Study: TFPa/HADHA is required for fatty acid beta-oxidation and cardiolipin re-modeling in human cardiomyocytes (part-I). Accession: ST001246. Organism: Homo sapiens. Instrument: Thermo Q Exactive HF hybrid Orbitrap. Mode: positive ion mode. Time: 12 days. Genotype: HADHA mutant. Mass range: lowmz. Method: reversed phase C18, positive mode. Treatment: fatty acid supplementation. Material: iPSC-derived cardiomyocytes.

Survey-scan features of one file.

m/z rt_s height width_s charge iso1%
490.4253 206 2.5e6 3 1 35
429.2401 206 2.5e6 3 1 28
209.0808 206 1.2e6 3 - -
454.2927 206 9.5e5 3 1 37
191.0702 206 8.9e5 3 - -
593.4418 206 6.4e5 4 2 63
190.0498 206 2.8e5 3 - -
449.3368 206 2.2e5 3 - -
388.3422 206 4.2e5 3 - -
371.3154 207 1.6e6 3 1 24
571.4288 207 8.5e5 2 2 41
416.3731 207 3.3e5 2 - -
636.4600 208 1.9e6 2 1 34
368.4250 208 1.7e6 2 1 29
568.1917 208 1.1e6 2 1 56
549.4160 208 6.0e5 2 2 66
425.4464 208 3.7e5 2 - -
360.3234 208 2.3e5 2 - -
527.4028 209 3.9e5 3 2 63
195.1573 209 2.9e5 213 - -
163.1328 209 3.0e6 24 - -
395.3132 209 6.8e5 2 1 28
381.2977 209 4.5e5 8 - -
458.4203 209 4.3e5 3 1 26
510.4515 209 2.7e5 2 1 39
216.9227 210 4.0e5 39 - -
505.3893 210 3.6e5 2 2 57
198.1766 210 2.5e5 11 - -
135.0838 210 3.9e5 15 - -
164.9299 210 2.3e5 23 - -
214.1087 210 2.4e5 7 - -
225.2092 211 2.5e5 11 - -
409.3788 211 3.7e5 2 - -
483.3793 212 4.8e5 4 1 35
130.1612 212 3.5e5 11 - -
364.3573 213 1.2e6 2 1 28
367.3182 214 5.8e5 2 1 24
571.3971 214 6.4e5 3 1 36
643.2923 215 2.4e6 2 1 36
666.3691 215 2.4e6 2 1 47
722.4310 215 2.0e6 2 1 41
665.3479 215 5.8e5 2 - -
694.3998 215 3.4e5 2 1 45
214.0739 216 3.5e5 18 - -
684.4964 216 2.0e6 3 1 44
312.3260 217 3.1e6 3 1 21
226.9512 217 3.3e5 46 - -
706.4784 217 4.0e5 2 1 41
371.2403 217 2.7e5 19 - -
236.1676 218 1.1e6 4 1 9
300.1444 218 5.6e5 233 - -
550.3926 218 3.1e5 4 1 41
140.0682 218 2.9e5 2 - -
675.6765 218 1.2e6 2 1 53
382.3792 218 6.3e5 3 1 23
673.5288 218 2.8e5 3 1 39
697.6581 218 2.2e5 2 - -
383.3995 219 9.2e5 2 1 25
640.4335 219 4.2e5 3 1 42
130.1613 220 3.1e5 2 - -
660.4967 220 2.6e5 3 1 49
774.5636 220 2.4e5 3 1 54
702.2137 220 1.6e6 3 1 64
461.3627 221 2.6e5 3 - -
429.3726 221 2.2e5 3 - -
131.1623 222 1.6e6 20 - -
860.5431 222 3.0e5 3 1 55
865.4981 222 2.2e5 2 1 48
317.1147 223 3.4e5 23 - -
130.1614 223 2.9e5 4 - -
409.3288 223 2.6e6 2 1 26
691.4184 223 2.7e5 6 - -
441.2973 225 1.6e6 12 - -
141.0004 226 2.7e6 41 - -
149.0205 227 2.9e5 5 - -
676.4909 227 2.3e5 10 - -
419.3154 228 2.9e6 13 1 27
836.5437 228 9.9e5 3 1 54
506.4204 228 7.0e5 13 1 40
841.4991 228 6.4e5 3 1 63
442.3007 228 4.8e5 10 1 18
863.4806 228 4.5e5 3 1 42
819.5166 228 2.6e5 3 1 54
198.1766 228 2.7e5 17 - -
214.0800 228 8.5e5 9 - -
750.5642 229 4.7e5 3 1 48
698.5114 229 2.4e5 2 1 19
762.5277 229 2.2e5 3 1 36
464.3732 230 1.2e6 14 1 31
812.5437 230 1.8e6 3 1 51
361.2735 230 1.4e6 3 1 27
817.4991 230 1.3e6 3 1 50
839.4810 230 7.4e5 3 1 50
795.5168 230 7.2e5 3 1 42
719.5699 231 1.3e6 3 1 54
582.3939 231 3.2e5 4 1 47
741.5515 231 3.0e5 3 1 37
192.1383 231 3.1e5 231 - -
726.5064 233 4.3e5 6 1 43
838.5586 233 2.2e5 3 1 48
798.5635 233 4.4e5 3 1 47
520.4360 233 3.3e5 18 - -
553.4072 233 2.3e5 13 - -
337.2736 234 2.2e6 3 1 24
788.5436 234 1.7e6 3 1 39
776.5797 234 1.4e6 3 1 49
793.4989 234 1.1e6 3 1 49
642.2101 234 9.1e5 2 1 52
815.4809 234 6.3e5 3 1 43
771.5169 234 5.9e5 3 1 49
447.3830 234 4.6e5 3 1 37
774.5635 234 3.3e5 3 1 48
131.1623 235 1.7e6 9 - -
130.1613 235 2.8e5 7 - -
163.1327 235 3.3e6 61 - -
214.1018 235 1.0e6 41 - -
214.0705 235 2.8e5 12 - -
325.2203 235 8.9e5 54 - -
214.1052 235 4.0e5 9 - -
934.6395 235 3.2e5 3 1 68
144.1747 236 4.3e5 75 - -
712.5274 236 2.2e5 3 1 58
636.4962 236 2.3e6 3 1 42
1169.7151 236 1.1e6 3 1 70
1191.6962 236 6.8e5 3 1 56
352.2482 236 4.4e5 55 - -
433.3309 237 5.8e5 12 1 34
212.0742 237 3.3e5 88 - -
752.5219 238 5.7e5 9 - -
867.5142 238 2.8e5 3 1 48
862.5589 238 4.7e5 4 1 60
225.2092 238 2.6e5 23 - -
366.3729 239 2.3e6 3 1 27
762.5276 239 3.0e5 3 1 48
125.1073 239 2.8e5 34 - -
767.4837 239 2.5e5 3 1 51
309.2422 239 2.2e5 3 - -
339.2895 239 3.3e5 3 - -
211.1934 239 3.1e5 13 - -
455.3129 239 2.5e5 9 1 45
195.1227 239 2.4e5 52 - -
366.2637 240 2.3e6 69 - -
726.5069 240 7.6e5 3 1 33
717.5538 241 5.7e5 4 1 39
865.4949 241 2.5e5 5 - -
337.2736 241 5.6e5 4 1 19
814.5593 241 4.0e5 4 1 60
819.5146 241 2.8e5 3 - -
592.4337 242 3.5e5 3 1 44
387.2890 242 2.7e5 6 1 35
662.5118 242 5.6e5 4 1 41
233.1121 242 3.4e5 23 - -
363.2892 242 3.3e5 9 1 17
1197.6835 242 4.8e5 4 1 71
798.5653 242 4.7e5 3 1 47
124.0870 242 3.7e5 93 - -
1135.7085 242 3.4e5 3 1 53
753.5258 242 3.0e5 8 - -
520.5082 242 2.9e5 3 1 43
1176.2037 242 2.7e5 3 - -
292.1027 242 2.3e5 4 - -
1175.7015 243 2.8e6 4 1 65
778.5379 243 1.3e6 4 1 53
700.5724 243 1.1e6 3 1 47
838.5592 243 9.6e5 6 1 46
200.0737 243 5.0e5 78 - -
862.6247 243 4.6e5 3 1 41
538.5192 243 2.9e5 3 - -
1186.6911 243 2.7e5 3 2 117
338.2325 243 2.5e5 49 - -
274.0918 243 2.5e5 3 - -
682.5608 243 2.3e5 3 1 53
772.5483 243 2.2e5 3 1 45
712.5275 243 1.6e6 3 1 53
168.8826 243 4.3e5 3 - -
184.0733 243 3.7e5 3 - -
828.5542 243 3.0e5 3 1 66
168.8872 243 2.7e5 3 - -
750.5644 244 4.9e5 3 1 49
821.5316 244 3.1e5 5 - -
385.2735 244 2.6e5 3 1 39
214.1087 244 2.4e5 15 - -
419.3512 244 2.2e5 3 - -
936.6127 244 2.2e5 2 2 82
697.5254 244 3.2e6 3 1 35
843.5139 244 4.8e5 7 1 57
214.0738 244 3.9e5 16 - -
380.2793 245 1.4e6 69 1 25
724.4888 245 5.5e5 3 1 48
187.0615 246 6.6e5 80 - -
188.0547 246 4.4e5 58 - -
776.2321 246 1.0e6 3 1 62
367.2672 246 5.4e5 69 - -
864.5745 246 5.4e5 3 1 42
621.3105 246 3.7e5 3 1 39
869.5292 246 3.1e5 3 1 36
216.9227 247 2.3e5 4 - -
226.9511 247 2.2e5 4 - -
722.5336 247 4.9e5 4 - -
670.4677 248 1.4e6 3 1 46
740.5472 248 3.9e5 3 1 58
323.1965 248 2.9e5 31 - -
772.5490 248 2.4e5 3 - -
764.5433 248 4.8e5 4 1 33
769.4987 248 2.7e5 4 1 42
700.5270 248 2.1e5 3 - -
141.0003 249 3.1e6 8 1 7
214.0800 249 8.4e5 13 - -
159.0302 249 6.7e5 14 - -
219.0474 249 5.0e5 80 - -
197.1728 249 3.1e6 250 - -
435.3595 249 3.4e5 3 1 18
776.5795 249 2.5e5 3 1 49
313.2735 249 2.3e5 3 - -
361.2734 250 1.9e6 3 1 25
819.5142 250 1.5e6 3 1 53
700.4889 250 1.4e6 3 1 43
797.5323 250 1.3e6 4 1 48
175.3865 250 3.4e5 3 - -
184.0733 250 3.2e5 3 - -
340.3571 250 2.7e5 3 - -
747.5159 250 2.6e5 4 - -
311.2580 250 2.3e5 5 - -
804.6101 250 2.2e5 3 - -
175.3913 250 2.1e5 3 - -
814.5589 250 3.3e6 3 1 50
841.4969 250 5.5e5 4 1 47
389.3050 250 2.5e5 3 - -
538.3676 251 5.3e5 4 1 50
719.5695 251 5.2e5 4 1 49
800.5189 251 5.0e5 3 1 48
463.3779 251 3.2e5 3 - -
841.5775 251 2.9e5 5 1 74
480.4027 251 3.0e5 3 - -
214.1017 252 7.5e5 4 - -
788.5432 252 5.3e5 3 1 43
537.3289 252 4.3e5 3 1 40
366.3728 252 2.9e5 3 - -
793.4973 252 2.4e5 2 - -
457.3885 252 2.2e6 3 1 31
495.3444 252 1.6e6 3 1 31
156.1131 252 1.2e6 29 - -
544.4934 252 9.0e5 3 1 35
558.5089 252 8.1e5 3 1 44
750.5042 252 7.6e5 8 1 55
840.5744 252 6.6e5 5 - -
129.1022 252 6.2e5 43 - -
547.3581 252 3.6e5 3 1 36
530.4772 252 3.5e5 3 1 32
501.4262 252 3.4e5 3 - -
845.5299 252 3.2e5 4 1 39
800.5795 252 3.1e5 4 - -
387.2893 252 2.5e5 3 - -
823.5481 252 2.2e5 4 - -
367.3357 252 6.6e5 2 - -
1155.7366 252 2.9e5 2 - -
925.7470 253 9.6e5 2 1 65
337.2735 253 3.2e6 4 1 23
795.5143 253 2.5e6 4 1 47
773.5323 253 2.2e6 4 1 45
447.3466 253 8.4e5 14 1 34
135.0837 253 3.9e5 3 - -
808.5117 253 2.4e5 3 - -
469.3650 254 2.8e6 4 1 32
448.3908 254 7.1e5 4 1 32
817.4966 254 6.8e5 3 1 43
646.7374 254 2.8e5 2 - -
548.5038 254 2.8e5 2 1 39
926.5748 254 2.7e5 4 1 54
214.0774 254 1.0e6 23 - -
492.4406 254 9.7e5 3 1 30
232.1194 254 9.1e5 57 - -
214.1004 254 6.1e5 8 - -
214.0800 255 8.7e5 20 - -
160.0227 255 3.5e5 7 - -
383.3306 255 4.8e5 3 1 33
427.3780 255 4.6e5 3 - -
444.4045 255 4.6e5 3 1 31
198.1766 255 2.6e5 6 - -
854.5695 256 1.8e6 3 1 54
784.5848 256 4.1e5 4 1 53
826.5415 256 3.0e5 5 1 46
722.5336 256 2.4e5 3 - -
700.5273 256 2.2e5 2 - -
677.5591 256 3.2e6 3 1 41
131.1623 256 1.7e6 12 - -
798.5667 256 5.7e5 3 1 39
903.4980 256 5.4e5 4 1 47
415.2116 256 2.2e5 2 - -
881.5147 256 2.6e6 4 1 50
804.5534 256 2.5e6 5 1 49
748.5489 256 1.8e6 5 1 45
216.0944 256 6.4e5 91 - -
214.0738 256 4.1e5 6 - -
164.1362 256 3.5e5 233 - -
734.5698 257 1.1e6 3 1 57
447.3830 257 6.8e5 3 - -
188.8817 257 4.7e5 4 - -
549.4879 257 4.0e5 6 1 42
772.5490 257 2.7e5 3 - -
809.5165 257 2.5e5 6 - -
776.5200 257 2.7e6 4 1 47
188.6310 257 9.1e5 4 - -
188.6364 257 5.7e5 4 - -
188.8871 257 2.8e5 4 - -
719.5694 257 2.7e5 5 - -
890.5893 257 2.6e5 2 1 24
216.0943 258 6.3e5 2 - -
214.1052 258 2.7e5 5 - -
258.0975 258 2.7e5 54 - -
758.5499 258 2.2e5 4 - -
726.5044 259 1.7e6 6 1 34
760.5846 259 3.0e5 3 - -
176.1322 259 4.5e5 5 - -
929.5119 259 4.4e5 2 1 49
857.5146 259 4.1e5 4 1 65
714.5430 259 2.5e5 2 - -
834.5275 259 2.4e5 7 - -
726.5430 260 7.2e5 3 1 35
176.1272 260 7.1e5 5 - -
930.6043 260 4.7e5 4 1 39
788.5575 260 3.1e5 4 - -
711.5407 260 2.8e5 3 - -
693.5261 260 2.8e5 3 - -
176.3781 260 2.6e5 4 - -
828.6098 260 2.3e5 3 - -
774.5649 260 1.5e6 3 1 57
445.3674 260 2.7e5 4 - -
172.3866 260 2.5e5 3 - -
214.1017 260 7.8e5 7 - -
575.5031 261 2.6e6 4 1 36
840.5740 261 1.8e6 3 1 57
716.5218 261 1.6e6 3 1 42
835.5327 261 8.9e5 5 1 48
742.5378 261 8.2e5 4 1 54
363.2890 261 7.4e5 4 1 30
823.5470 261 6.7e5 2 1 45
799.5480 261 4.8e5 5 1 54
826.5946 261 2.7e5 5 - -
225.6396 261 2.3e5 2 - -
339.2892 262 2.1e6 4 1 28
852.5582 262 1.9e6 6 1 47
816.5746 262 1.4e6 4 1 45
784.5116 262 1.3e6 5 1 49
182.6310 262 1.1e6 4 - -
387.2892 262 8.2e5 2 1 24
182.6363 262 7.2e5 4 - -
734.4972 262 6.5e5 4 - -
928.5899 262 5.5e5 9 - -
182.8818 262 5.0e5 4 - -
845.5296 262 4.5e5 3 1 21
675.7581 262 3.5e5 3 - -
182.8870 262 3.1e5 5 - -
708.5531 262 2.4e5 3 - -
727.5758 262 2.3e5 5 - -
747.6011 262 2.1e6 4 1 49
214.0738 262 3.7e5 8 - -
716.2288 263 5.7e5 3 1 64
180.1594 263 4.7e5 233 - -
195.1348 263 8.7e5 7 - -
735.5007 263 3.2e5 2 - -
736.5826 263 3.1e5 3 1 59
929.5927 263 3.1e5 4 - -
414.2694 263 2.7e5 3 - -
821.5305 263 2.7e5 4 1 63
195.3912 263 2.6e5 7 - -
734.5700 263 2.2e5 2 - -
601.5187 264 2.4e6 4 1 37
878.5748 264 2.1e6 4 1 42
195.1405 264 5.8e5 6 - -
228.1048 264 4.9e5 4 - -
651.5350 264 4.6e5 5 - -
195.3856 264 4.3e5 6 - -
777.5257 264 2.9e5 5 2 75
139.1229 264 3.3e5 81 - -
832.5104 264 2.9e5 4 - -
810.5269 265 1.9e6 4 1 56
861.5485 265 8.2e5 4 1 56
883.5300 265 7.0e5 4 1 58
135.0837 265 5.1e5 20 - -
856.5845 265 2.9e6 4 1 56
603.5247 265 2.8e5 3 - -
367.3357 265 2.5e5 2 - -
788.5467 266 3.4e5 2 - -
130.1613 266 2.8e5 17 - -
782.4936 266 2.4e5 6 - -
426.3483 266 2.4e5 3 - -
818.5095 266 2.2e5 4 - -
703.5748 266 2.5e6 5 1 38
760.5121 266 1.5e6 5 1 49
726.5049 266 6.0e5 5 - -
712.4922 266 5.2e5 4 1 61
738.5421 266 4.3e5 3 - -
836.5408 266 4.1e5 5 1 68
715.5736 266 4.0e5 4 1 64
599.5028 266 3.4e5 2 - -
531.4080 266 3.1e5 2 - -
714.5030 266 2.9e5 4 - -
740.5585 266 2.6e5 4 - -
820.5094 266 2.3e5 5 - -
